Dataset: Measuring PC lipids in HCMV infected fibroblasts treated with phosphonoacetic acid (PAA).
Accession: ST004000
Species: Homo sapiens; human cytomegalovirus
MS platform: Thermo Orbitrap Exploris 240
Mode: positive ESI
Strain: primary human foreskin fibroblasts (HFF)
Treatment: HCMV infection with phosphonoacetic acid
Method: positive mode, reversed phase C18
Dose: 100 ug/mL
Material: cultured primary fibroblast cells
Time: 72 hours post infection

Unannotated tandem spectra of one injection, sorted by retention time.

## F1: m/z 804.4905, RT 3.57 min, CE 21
  (95.0489,0.175)
  (202.0778,1.000)
  (235.0550,0.171)
  (271.8704,0.173)
  (334.7677,0.203)
  (418.8389,0.189)
  (699.1616,0.182)
  (804.4907,0.629)

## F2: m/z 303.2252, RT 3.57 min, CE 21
  (65.0892,0.330)
  (96.8983,0.339)
  (102.1280,1.000)
  (203.0856,0.640)
  (208.7600,0.387)
  (209.9963,0.346)
  (245.9085,0.339)
  (271.9072,0.353)

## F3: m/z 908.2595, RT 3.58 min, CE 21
  (96.9662,0.224)
  (299.0609,0.209)
  (365.8976,0.172)
  (705.7431,0.186)
  (908.2589,1.000)

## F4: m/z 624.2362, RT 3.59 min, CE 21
  (78.9575,0.314)
  (139.0893,0.351)
  (185.1726,0.303)
  (239.0951,0.786)
  (270.7712,0.288)
  (295.1031,0.429)
  (369.1208,0.306)
  (412.1155,0.292)
  (565.8725,0.307)
  (624.2347,1.000)

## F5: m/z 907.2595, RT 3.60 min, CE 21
  (244.2231,0.122)
  (300.7904,0.141)
  (429.0872,0.180)
  (497.0302,0.134)
  (624.9893,0.136)
  (907.2565,1.000)

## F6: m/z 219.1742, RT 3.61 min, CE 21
  (206.9147,0.036)
  (219.1743,1.000)

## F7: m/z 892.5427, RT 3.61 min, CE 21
  (121.1460,0.234)
  (150.1196,0.297)
  (207.1040,0.249)
  (252.7818,0.246)
  (523.0487,0.224)
  (606.8430,0.254)
  (729.0320,0.257)
  (738.4442,0.240)
  (892.5423,1.000)

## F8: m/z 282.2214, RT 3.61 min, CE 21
  (53.8998,0.145)
  (61.0759,0.166)
  (139.0790,0.147)
  (252.2684,0.150)
  (282.2223,1.000)

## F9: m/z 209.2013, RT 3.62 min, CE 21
  (144.9064,0.024)
  (147.9988,0.020)
  (149.0231,0.035)
  (167.0361,0.020)
  (191.1789,0.021)
  (209.2012,1.000)

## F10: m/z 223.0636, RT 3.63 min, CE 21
  (149.0235,0.089)
  (154.1375,0.075)
  (203.0851,0.559)
  (221.1303,0.086)
  (223.0635,1.000)

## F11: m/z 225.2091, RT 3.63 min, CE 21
  (100.1120,0.638)
  (102.1275,1.000)

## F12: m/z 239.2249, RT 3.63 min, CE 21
  (54.0751,0.120)
  (73.0480,0.127)
  (102.1277,1.000)
  (133.1231,0.146)
  (203.0857,0.805)
  (216.9066,0.130)
